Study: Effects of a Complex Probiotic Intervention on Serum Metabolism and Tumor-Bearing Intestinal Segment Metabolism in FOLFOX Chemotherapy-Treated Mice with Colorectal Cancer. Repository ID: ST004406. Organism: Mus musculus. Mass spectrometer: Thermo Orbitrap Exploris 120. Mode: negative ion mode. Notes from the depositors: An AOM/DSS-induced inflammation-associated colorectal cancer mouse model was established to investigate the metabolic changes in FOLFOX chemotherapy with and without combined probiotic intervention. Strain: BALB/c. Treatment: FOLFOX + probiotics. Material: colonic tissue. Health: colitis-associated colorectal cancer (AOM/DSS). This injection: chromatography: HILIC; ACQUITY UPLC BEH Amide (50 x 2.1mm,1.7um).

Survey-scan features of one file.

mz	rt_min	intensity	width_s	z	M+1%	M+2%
236.860	0.19	1.2e6	2	-	-	-
666.057	0.19	1.2e6	2	-	-	-
593.953	0.19	4.4e5	2	-	-	-
618.951	0.19	4.3e5	2	-	-	-
385.828	0.19	2.6e5	2	-	-	-
454.831	0.19	2.5e5	2	-	-	-
198.904	0.21	7.1e5	3	-	-	-
321.209	0.22	1.4e6	2	-	-	-
363.016	0.22	1.4e6	2	-	-	-
468.300	0.22	1.3e6	2	-	-	-
563.279	0.22	8.1e5	2	-	-	-
337.037	0.22	6.1e5	2	-	-	-
271.984	0.22	5.9e5	3	-	-	-
378.155	0.22	3.0e5	4	-	-	-
397.225	0.23	1.3e6	3	-	-	-
252.072	0.23	1.3e6	3	-	-	-
410.160	0.23	1.2e6	4	-	-	-
307.157	0.23	1.1e6	4	-	-	-
183.014	0.23	1.0e6	2	-	-	-
353.214	0.23	9.9e5	3	-	-	-
396.144	0.24	1.4e6	3	-	-	-
283.109	0.24	1.0e6	4	-	-	-
236.095	0.26	1.5e6	3	-	-	-
203.001	0.26	1.3e6	6	-	-	-
447.062	0.26	1.3e6	3	-	-	-
521.292	0.26	1.1e6	3	-	-	-
373.043	0.26	1.1e6	3	-	-	-
254.013	0.26	9.7e5	4	-	-	-
483.313	0.26	4.4e5	3	-	-	-
233.011	0.27	1.3e6	4	-	-	-
129.019	0.27	4.3e5	3	-	-	-
355.194	0.27	3.7e5	3	-	-	-
537.287	0.28	1.2e6	3	-	-	-
84.951	0.29	1.1e6	4	-	-	-
866.588	0.31	1.2e6	4	-	-	-
578.345	0.31	1.1e6	4	-	-	-
606.376	0.31	6.0e5	4	-	-	-
700.525	0.32	1.3e6	3	-	-	-
698.511	0.32	1.2e6	3	-	-	-
845.562	0.32	5.9e5	3	-	-	-
